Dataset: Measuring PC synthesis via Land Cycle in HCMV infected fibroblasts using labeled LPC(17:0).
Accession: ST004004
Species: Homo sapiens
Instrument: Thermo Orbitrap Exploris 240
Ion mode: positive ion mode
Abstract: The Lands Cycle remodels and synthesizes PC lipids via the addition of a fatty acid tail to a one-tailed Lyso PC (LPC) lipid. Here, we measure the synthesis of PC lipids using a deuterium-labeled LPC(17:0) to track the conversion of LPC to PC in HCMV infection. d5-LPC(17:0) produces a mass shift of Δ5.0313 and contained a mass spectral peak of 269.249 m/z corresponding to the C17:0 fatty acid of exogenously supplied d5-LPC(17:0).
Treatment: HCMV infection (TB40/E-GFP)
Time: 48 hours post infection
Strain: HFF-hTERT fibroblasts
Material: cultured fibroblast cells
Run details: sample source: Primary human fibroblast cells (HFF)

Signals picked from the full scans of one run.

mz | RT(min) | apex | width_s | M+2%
699.2558 | 8.13 | 1.6e5 | 7 | -
479.3195 | 8.13 | 1.4e5 | 6 | -
876.6470 | 8.13 | 1.3e5 | 6 | -
626.5716 | 8.13 | 1.0e5 | 4 | -
1150.8185 | 8.14 | 4.8e5 | 5 | -
974.7492 | 8.14 | 4.4e5 | 4 | -
810.6348 | 8.14 | 3.1e5 | 7 | -
997.7345 | 8.14 | 2.1e5 | 3 | -
654.6032 | 8.14 | 1.6e5 | 5 | -
618.5818 | 8.14 | 1.5e5 | 3 | -
1186.7882 | 8.14 | 1.5e5 | 3 | -
960.7340 | 8.15 | 9.2e5 | 4 | 19
1153.8287 | 8.15 | 5.7e5 | 4 | -
823.6391 | 8.15 | 3.6e5 | 19 | -
772.6648 | 8.15 | 3.0e5 | 6 | -
1237.9214 | 8.15 | 2.9e5 | 3 | -
550.3527 | 8.15 | 1.0e5 | 5 | -
982.7165 | 8.16 | 5.4e5 | 4 | -
1202.7916 | 8.16 | 4.5e5 | 4 | -
706.5742 | 8.16 | 3.7e5 | 6 | -
904.6010 | 8.16 | 2.1e5 | 10 | -
764.6380 | 8.16 | 2.0e5 | 7 | -
580.5665 | 8.17 | 4.7e5 | 4 | -
681.6869 | 8.17 | 1.8e5 | 2 | -
813.5467 | 8.17 | 1.6e5 | 9 | -
542.4260 | 8.17 | 9.3e4 | 6 | -
1154.8335 | 8.18 | 3.1e5 | 5 | -
602.5478 | 8.18 | 1.9e5 | 2 | -
339.3452 | 8.18 | 1.2e5 | 15 | -
1162.8185 | 8.19 | 9.5e5 | 4 | 28
562.5557 | 8.19 | 8.7e5 | 4 | -
1184.7972 | 8.19 | 8.1e5 | 4 | -
802.5731 | 8.19 | 5.0e5 | 6 | -
986.7500 | 8.19 | 4.3e5 | 4 | -
668.6666 | 8.19 | 3.8e5 | 4 | -
296.2948 | 8.19 | 2.2e5 | 3 | -
824.6434 | 8.19 | 1.9e5 | 5 | -
1008.7328 | 8.19 | 1.9e5 | 5 | -
603.5470 | 8.19 | 1.6e5 | 4 | -
805.5951 | 8.19 | 1.5e5 | 4 | -
393.2907 | 8.19 | 9.7e4 | 9 | -
762.5289 | 8.20 | 1.9e5 | 17 | -
339.2893 | 8.20 | 1.7e5 | 13 | -
1427.0196 | 8.21 | 5.7e5 | 2 | -
853.6501 | 8.21 | 5.3e5 | 15 | -
1413.0059 | 8.21 | 4.2e5 | 3 | -
762.5591 | 8.21 | 4.1e5 | 4 | -
821.6725 | 8.21 | 3.5e5 | 5 | -
616.4995 | 8.21 | 2.9e5 | 8 | -
888.5885 | 8.21 | 2.7e5 | 4 | -
502.4104 | 8.21 | 1.9e5 | 11 | -
640.6358 | 8.21 | 1.5e5 | 3 | -
615.5720 | 8.21 | 1.4e5 | 6 | -
1239.9260 | 8.21 | 1.2e5 | 6 | -
616.4636 | 8.21 | 1.1e5 | 6 | -
792.5649 | 8.21 | 9.0e4 | 5 | -
572.5248 | 8.22 | 7.4e5 | 4 | -
656.6189 | 8.22 | 7.2e5 | 4 | -
607.3906 | 8.22 | 7.1e5 | 4 | -
577.4803 | 8.22 | 6.5e5 | 4 | -
537.4873 | 8.22 | 6.5e5 | 5 | -
774.5403 | 8.22 | 5.9e5 | 6 | -
885.7859 | 8.22 | 5.6e5 | 4 | -
660.5923 | 8.22 | 5.1e5 | 5 | -
798.6808 | 8.22 | 4.9e5 | 6 | -
701.4097 | 8.22 | 4.6e5 | 6 | -
593.5976 | 8.22 | 4.0e5 | 4 | -
694.4963 | 8.22 | 3.1e5 | 4 | -
1347.8816 | 8.22 | 2.8e5 | 2 | -
778.5913 | 8.22 | 2.2e5 | 2 | -
811.6394 | 8.22 | 1.8e5 | 6 | -
858.6829 | 8.22 | 1.5e5 | 5 | -
850.6587 | 8.22 | 1.4e5 | 3 | -
824.5539 | 8.22 | 1.3e5 | 7 | -
890.5864 | 8.22 | 1.3e5 | 6 | -
766.6561 | 8.23 | 5.4e5 | 4 | -
847.6665 | 8.23 | 2.2e5 | 7 | -
1070.7594 | 8.23 | 1.8e5 | 4 | -
1061.6251 | 8.23 | 1.5e5 | 4 | -
327.2896 | 8.23 | 1.2e5 | 2 | -
586.4519 | 8.23 | 1.2e5 | 4 | -
624.6407 | 8.23 | 1.2e5 | 4 | -
666.6870 | 8.24 | 9.2e5 | 5 | -
822.6354 | 8.24 | 6.5e5 | 17 | -
809.6724 | 8.24 | 6.5e5 | 14 | -
652.6717 | 8.24 | 3.5e5 | 4 | -
831.6951 | 8.24 | 1.2e5 | 5 | -
797.6517 | 8.25 | 1.7e5 | 11 | -
718.6342 | 8.25 | 1.7e5 | 4 | -
846.6252 | 8.25 | 1.3e5 | 4 | -
528.4106 | 8.25 | 1.0e5 | 6 | -
634.5412 | 8.26 | 2.1e5 | 5 | -
844.6060 | 8.26 | 1.6e5 | 4 | -
754.6199 | 8.26 | 1.5e5 | 11 | -
664.6231 | 8.26 | 1.5e5 | 4 | -
414.2697 | 8.26 | 1.4e5 | 7 | -
824.6151 | 8.27 | 1.2e6 | 11 | -
694.6344 | 8.27 | 9.3e5 | 9 | -
852.6475 | 8.27 | 8.5e5 | 14 | -
820.5828 | 8.27 | 7.9e5 | 6 | -
864.6476 | 8.27 | 7.0e5 | 18 | -
615.4960 | 8.27 | 6.6e5 | 7 | -
575.5032 | 8.27 | 4.9e5 | 9 | -
804.6911 | 8.27 | 3.1e5 | 7 | -
857.6788 | 8.27 | 2.6e5 | 12 | -
714.5881 | 8.27 | 2.5e5 | 4 | -
771.6374 | 8.27 | 2.0e5 | 6 | -
892.6017 | 8.27 | 1.6e5 | 9 | -
863.6332 | 8.27 | 1.5e5 | 10 | -
719.5419 | 8.27 | 1.5e5 | 7 | -
844.6639 | 8.27 | 1.2e5 | 4 | -
572.4365 | 8.27 | 1.0e5 | 4 | -
588.5707 | 8.27 | 1.0e5 | 4 | -
792.6719 | 8.28 | 1.2e6 | 4 | -
824.6712 | 8.28 | 6.3e5 | 6 | -
624.2361 | 8.28 | 5.1e5 | 5 | 40
630.6186 | 8.28 | 3.6e5 | 5 | -
876.6714 | 8.28 | 2.2e5 | 6 | -
877.6735 | 8.28 | 2.1e5 | 2 | -
898.7905 | 8.28 | 2.0e5 | 3 | -
537.5353 | 8.28 | 1.4e5 | 4 | -
842.5636 | 8.28 | 1.2e5 | 4 | -
652.5882 | 8.28 | 1.2e5 | 3 | -
274.2743 | 8.28 | 9.5e4 | 5 | -
962.7512 | 8.29 | 3.7e5 | 4 | -
871.6206 | 8.29 | 1.4e5 | 6 | -
460.3059 | 8.29 | 9.8e4 | 4 | -
1138.8181 | 8.30 | 6.5e5 | 5 | -
1160.8002 | 8.30 | 5.5e5 | 5 | -
984.7333 | 8.30 | 2.1e5 | 4 | -
897.7858 | 8.30 | 1.9e5 | 5 | -
823.6662 | 8.31 | 1.1e6 | 8 | -
568.3629 | 8.31 | 2.0e5 | 13 | -
877.6394 | 8.31 | 1.9e5 | 9 | -
648.6287 | 8.31 | 1.6e5 | 4 | -
965.6247 | 8.31 | 1.4e5 | 13 | -
764.6391 | 8.32 | 2.6e5 | 5 | -
823.1609 | 8.32 | 1.7e5 | 7 | -
900.5872 | 8.32 | 1.6e5 | 4 | -
963.7543 | 8.32 | 1.5e5 | 4 | -
830.1397 | 8.32 | 1.4e5 | 4 | -
700.2527 | 8.32 | 1.2e5 | 8 | -
564.4318 | 8.32 | 1.1e5 | 37 | -
750.5898 | 8.32 | 1.1e5 | 9 | -
839.6783 | 8.33 | 5.4e5 | 5 | 23
851.6383 | 8.33 | 5.2e5 | 6 | -
764.6068 | 8.33 | 2.5e5 | 6 | -
582.5818 | 8.34 | 1.1e6 | 4 | -
790.5701 | 8.34 | 8.0e5 | 4 | -
786.6361 | 8.34 | 7.7e5 | 10 | -
845.6801 | 8.34 | 4.2e5 | 11 | -
897.6354 | 8.34 | 4.0e5 | 8 | -
603.5717 | 8.34 | 3.8e5 | 4 | -
890.6640 | 8.34 | 3.6e5 | 9 | -
668.6182 | 8.34 | 2.9e5 | 5 | -
687.6659 | 8.34 | 2.2e5 | 6 | -
325.2738 | 8.34 | 2.0e5 | 13 | -
988.7655 | 8.34 | 2.0e5 | 3 | -
608.5274 | 8.34 | 2.0e5 | 6 | -
640.5876 | 8.34 | 1.8e5 | 6 | -
568.5342 | 8.34 | 1.8e5 | 6 | -
900.6484 | 8.34 | 1.7e5 | 6 | -
683.7022 | 8.34 | 1.6e5 | 2 | -
846.6277 | 8.34 | 1.4e5 | 10 | -
872.6351 | 8.34 | 1.0e5 | 10 | -
794.5729 | 8.34 | 8.5e4 | 8 | -
903.6536 | 8.35 | 1.1e6 | 8 | -
1150.8186 | 8.35 | 6.3e5 | 4 | 25
778.5737 | 8.35 | 5.6e5 | 9 | -
836.1685 | 8.35 | 5.0e5 | 7 | -
1172.8004 | 8.35 | 4.5e5 | 3 | -
850.6283 | 8.35 | 3.0e5 | 9 | -
626.5872 | 8.35 | 3.0e5 | 4 | -
660.5563 | 8.35 | 2.8e5 | 4 | -
637.5598 | 8.35 | 2.6e5 | 7 | -
744.6499 | 8.35 | 2.5e5 | 4 | -
878.6634 | 8.35 | 2.3e5 | 9 | -
893.6235 | 8.35 | 2.3e5 | 8 | -
876.5876 | 8.35 | 2.2e5 | 4 | -
426.3194 | 8.35 | 1.8e5 | 10 | -
327.2894 | 8.35 | 1.6e5 | 11 | -
785.6524 | 8.35 | 1.2e5 | 12 | -
419.2430 | 8.35 | 1.0e5 | 15 | -
632.5982 | 8.36 | 4.1e5 | 4 | -
614.5860 | 8.36 | 3.9e5 | 3 | -
720.6504 | 8.36 | 3.9e5 | 6 | -
644.5974 | 8.36 | 2.8e5 | 7 | -
1075.8712 | 8.36 | 2.5e5 | 4 | -
562.4099 | 8.36 | 2.0e5 | 6 | -
654.5778 | 8.36 | 1.8e5 | 6 | -
833.1602 | 8.36 | 1.6e5 | 8 | -
665.5107 | 8.36 | 1.5e5 | 3 | -
870.1615 | 8.36 | 1.4e5 | 8 | -
765.6438 | 8.36 | 1.2e5 | 29 | -
521.3665 | 8.36 | 1.0e5 | 6 | -
477.4415 | 8.36 | 1.0e5 | 4 | -
355.0700 | 8.36 | 9.6e4 | 37 | -
786.6819 | 8.37 | 9.1e5 | 4 | -
920.6434 | 8.37 | 1.8e5 | 11 | -
733.7176 | 8.37 | 1.8e5 | 4 | -
588.5105 | 8.37 | 1.4e5 | 14 | -
490.2279 | 8.37 | 9.5e4 | 9 | -
636.5565 | 8.38 | 6.8e5 | 6 | -
887.8025 | 8.38 | 1.3e5 | 4 | -
398.3347 | 8.39 | 5.4e5 | 8 | -
448.2695 | 8.39 | 8.4e4 | 16 | -
576.5714 | 8.40 | 1.1e6 | 5 | -
594.5821 | 8.40 | 7.1e5 | 4 | -
867.6663 | 8.40 | 6.1e5 | 14 | -
824.6513 | 8.40 | 5.7e5 | 10 | -
635.4651 | 8.40 | 4.6e5 | 4 | -
790.5589 | 8.40 | 4.5e5 | 21 | -
636.5923 | 8.40 | 3.9e5 | 5 | -
1000.7665 | 8.40 | 3.8e5 | 4 | 22
601.5207 | 8.40 | 3.7e5 | 6 | -
641.5464 | 8.40 | 3.5e5 | 4 | -
641.5117 | 8.40 | 3.4e5 | 6 | -
772.7018 | 8.40 | 3.0e5 | 4 | -
776.6442 | 8.40 | 2.8e5 | 16 | -
1215.9925 | 8.40 | 2.8e5 | 3 | -
616.5635 | 8.40 | 2.7e5 | 4 | -
695.7029 | 8.40 | 2.5e5 | 4 | -
971.6407 | 8.40 | 2.4e5 | 9 | -
617.5672 | 8.40 | 2.1e5 | 2 | -
672.6044 | 8.40 | 2.0e5 | 7 | -
696.6147 | 8.40 | 1.9e5 | 4 | -
858.6815 | 8.40 | 1.8e5 | 7 | -
687.4782 | 8.40 | 1.4e5 | 2 | -
651.6147 | 8.40 | 1.3e5 | 4 | -
596.5973 | 8.40 | 9.9e4 | 7 | -
693.5644 | 8.41 | 4.0e5 | 4 | -
688.6084 | 8.41 | 3.5e5 | 4 | -
597.5086 | 8.41 | 3.3e5 | 4 | -
1022.7465 | 8.41 | 2.7e5 | 4 | -
653.5714 | 8.41 | 2.0e5 | 4 | -
840.5880 | 8.41 | 1.6e5 | 6 | -
371.1013 | 8.41 | 1.3e5 | 24 | -
806.6063 | 8.42 | 3.6e5 | 6 | -
634.5428 | 8.42 | 1.2e5 | 7 | -
775.6404 | 8.44 | 1.1e6 | 15 | -
866.6629 | 8.44 | 1.1e6 | 16 | -
708.6501 | 8.44 | 6.3e5 | 8 | 15
766.5732 | 8.44 | 5.0e5 | 7 | -
830.7074 | 8.44 | 2.4e5 | 3 | -
788.5523 | 8.44 | 1.4e5 | 9 | -
572.4366 | 8.44 | 1.1e5 | 7 | -
624.5562 | 8.45 | 1.1e6 | 7 | 12
629.5115 | 8.45 | 7.5e5 | 6 | -
822.6000 | 8.45 | 3.6e5 | 7 | -
589.5191 | 8.45 | 3.4e5 | 7 | -
913.8178 | 8.45 | 2.2e5 | 4 | -
796.6665 | 8.45 | 2.1e5 | 11 | -
888.6483 | 8.45 | 1.6e5 | 16 | -
742.6193 | 8.45 | 1.5e5 | 7 | -
618.6182 | 8.45 | 1.5e5 | 4 | -
650.6443 | 8.45 | 1.1e5 | 3 | -
853.6941 | 8.45 | 9.1e4 | 4 | -
647.5222 | 8.46 | 1.1e6 | 5 | -
313.2737 | 8.46 | 8.7e5 | 5 | -
712.6452 | 8.46 | 6.6e5 | 6 | 32
811.6666 | 8.46 | 5.9e5 | 11 | -
780.6713 | 8.46 | 5.1e5 | 4 | -
899.8022 | 8.46 | 4.9e5 | 4 | -
481.4251 | 8.46 | 4.0e5 | 6 | -
629.5888 | 8.46 | 2.6e5 | 7 | -
861.6810 | 8.46 | 2.1e5 | 8 | -
669.5781 | 8.46 | 1.4e5 | 4 | -
663.4958 | 8.46 | 1.3e5 | 6 | -
635.5031 | 8.46 | 8.8e4 | 4 | -
675.6660 | 8.47 | 9.0e4 | 3 | -
607.4702 | 8.48 | 2.7e5 | 6 | -
569.5140 | 8.48 | 2.0e5 | 5 | -
659.4835 | 8.48 | 1.0e5 | 4 | -
628.5869 | 8.49 | 3.0e5 | 6 | -
1160.0038 | 8.49 | 1.5e5 | 2 | -
646.5954 | 8.49 | 9.6e4 | 6 | -
678.6397 | 8.49 | 9.0e4 | 3 | -
648.5557 | 8.50 | 2.7e5 | 5 | -
823.6028 | 8.50 | 2.2e5 | 9 | -
653.5117 | 8.50 | 1.4e5 | 4 | -
1174.8171 | 8.50 | 1.1e5 | 4 | -
653.5882 | 8.50 | 1.1e5 | 3 | -
630.5929 | 8.50 | 9.4e4 | 4 | -
656.6183 | 8.51 | 3.8e5 | 6 | -
925.8178 | 8.51 | 2.0e5 | 5 | -
998.7473 | 8.51 | 1.8e5 | 4 | -
806.6884 | 8.51 | 1.7e5 | 4 | -
732.6499 | 8.51 | 1.5e5 | 4 | -
1152.8333 | 8.51 | 1.3e5 | 4 | -
656.5433 | 8.51 | 1.0e5 | 9 | -
560.4795 | 8.51 | 9.2e4 | 25 | -
471.2143 | 8.51 | 8.4e4 | 10 | -
638.6561 | 8.52 | 5.3e5 | 6 | -
721.7185 | 8.52 | 4.9e5 | 7 | -
573.5331 | 8.52 | 3.8e5 | 4 | -
976.7660 | 8.52 | 2.7e5 | 4 | -
610.6248 | 8.52 | 2.0e5 | 4 | -
837.1765 | 8.52 | 1.3e5 | 6 | -
516.4622 | 8.53 | 1.5e5 | 9 | -
420.3191 | 8.53 | 1.1e5 | 11 | -
763.7291 | 8.54 | 7.9e5 | 4 | -
905.6690 | 8.54 | 2.7e5 | 9 | -
684.5901 | 8.54 | 2.1e5 | 4 | -
747.7143 | 8.54 | 2.0e5 | 6 | -
604.5941 | 8.54 | 1.4e5 | 7 | -
865.6503 | 8.54 | 1.1e5 | 13 | -
660.4889 | 8.54 | 9.5e4 | 10 | -
854.6633 | 8.55 | 9.5e5 | 9 | -
800.6522 | 8.55 | 9.4e5 | 9 | -
756.6350 | 8.55 | 5.8e5 | 5 | -
600.5200 | 8.55 | 4.2e5 | 18 | -
848.6528 | 8.55 | 4.0e5 | 6 | -
859.6949 | 8.55 | 3.9e5 | 9 | -
804.5891 | 8.55 | 3.5e5 | 8 | -
840.7311 | 8.55 | 3.5e5 | 4 | -
839.6353 | 8.55 | 3.3e5 | 7 | -
812.6518 | 8.55 | 3.1e5 | 7 | -
648.6289 | 8.55 | 3.0e5 | 3 | -
749.7134 | 8.55 | 2.8e5 | 4 | -
808.6208 | 8.55 | 2.1e5 | 14 | -
380.3525 | 8.55 | 1.7e5 | 4 | -
826.5689 | 8.55 | 1.6e5 | 4 | -
871.6948 | 8.55 | 1.5e5 | 13 | -
687.6658 | 8.55 | 1.5e5 | 4 | -
578.5871 | 8.55 | 1.4e5 | 2 | -
550.3526 | 8.55 | 1.3e5 | 6 | -
733.5937 | 8.55 | 1.2e5 | 5 | -
768.5545 | 8.55 | 1.2e5 | 8 | -
339.3451 | 8.55 | 1.2e5 | 33 | -
592.4630 | 8.55 | 1.1e5 | 42 | -
498.4000 | 8.55 | 1.0e5 | 7 | -
469.2195 | 8.55 | 9.9e4 | 11 | -
537.5352 | 8.55 | 9.5e4 | 18 | -
814.5651 | 8.55 | 9.1e4 | 11 | -
617.5874 | 8.56 | 9.9e5 | 4 | -
339.2894 | 8.56 | 7.1e5 | 6 | -
701.6814 | 8.56 | 7.0e5 | 4 | -
596.5976 | 8.56 | 5.9e5 | 5 | -
622.5429 | 8.56 | 5.8e5 | 5 | -
740.6575 | 8.56 | 5.6e5 | 5 | -
771.6096 | 8.56 | 5.4e5 | 6 | -
850.6882 | 8.56 | 3.9e5 | 7 | -
597.6010 | 8.56 | 3.8e5 | 4 | -
582.5503 | 8.56 | 3.2e5 | 5 | -
633.4855 | 8.56 | 3.2e5 | 6 | -
891.6537 | 8.56 | 3.1e5 | 7 | -
799.6697 | 8.56 | 2.8e5 | 5 | -
595.5295 | 8.56 | 2.6e5 | 5 | -
1164.8335 | 8.56 | 2.6e5 | 6 | -
754.6722 | 8.56 | 2.6e5 | 4 | -
792.5900 | 8.56 | 2.5e5 | 7 | -
988.7653 | 8.56 | 2.4e5 | 4 | -
793.5927 | 8.56 | 2.1e5 | 4 | -
917.6711 | 8.56 | 2.0e5 | 9 | -
1186.8150 | 8.56 | 1.7e5 | 4 | -
332.3208 | 8.56 | 1.5e5 | 4 | -
890.6052 | 8.56 | 1.4e5 | 6 | -
460.3057 | 8.56 | 1.3e5 | 15 | -
813.5444 | 8.56 | 1.1e5 | 13 | -
613.1826 | 8.56 | 1.0e5 | 14 | -
754.5734 | 8.56 | 9.4e4 | 7 | -
409.1622 | 8.56 | 9.3e4 | 9 | -
586.4523 | 8.56 | 8.3e4 | 46 | -
654.6033 | 8.57 | 5.3e5 | 6 | -
325.2737 | 8.57 | 1.8e5 | 5 | -
656.5626 | 8.57 | 1.6e5 | 4 | -
668.6184 | 8.57 | 1.6e5 | 7 | -
1010.7473 | 8.57 | 1.5e5 | 4 | -
685.4991 | 8.57 | 1.2e5 | 4 | -
494.4112 | 8.57 | 1.2e5 | 11 | -
682.6345 | 8.58 | 8.4e5 | 5 | -
813.6206 | 8.58 | 1.9e5 | 13 | -
1212.0348 | 8.58 | 1.7e5 | 4 | -
661.5180 | 8.58 | 1.5e5 | 4 | -
849.6819 | 8.59 | 8.5e5 | 8 | -
773.7309 | 8.59 | 5.3e5 | 4 | 15
733.7183 | 8.59 | 3.7e5 | 4 | -
672.6079 | 8.59 | 3.6e5 | 5 | -
1263.1191 | 8.59 | 1.4e5 | 3 | -
640.6235 | 8.59 | 1.1e5 | 4 | -
635.6168 | 8.59 | 9.0e4 | 3 | -
864.6450 | 8.60 | 2.0e5 | 13 | -
901.8178 | 8.60 | 1.8e5 | 4 | -
694.5923 | 8.60 | 1.6e5 | 4 | -
918.6740 | 8.60 | 1.1e5 | 6 | -
694.5388 | 8.60 | 1.0e5 | 33 | -
704.6403 | 8.60 | 9.0e4 | 3 | -
684.5691 | 8.60 | 8.5e4 | 3 | -
644.5955 | 8.62 | 1.1e5 | 3 | -
784.6644 | 8.62 | 8.9e4 | 8 | -
622.6134 | 8.63 | 5.7e5 | 4 | -
724.5274 | 8.63 | 9.4e4 | 4 | -
848.6964 | 8.64 | 6.1e5 | 6 | -
608.5979 | 8.64 | 4.1e5 | 4 | -
630.5799 | 8.64 | 1.8e5 | 4 | -
361.2738 | 8.64 | 1.1e5 | 3 | -
758.6060 | 8.65 | 1.1e6 | 7 | -
590.5872 | 8.65 | 6.5e5 | 4 | -
826.7133 | 8.65 | 6.1e5 | 4 | -
782.6504 | 8.65 | 3.2e5 | 6 | -
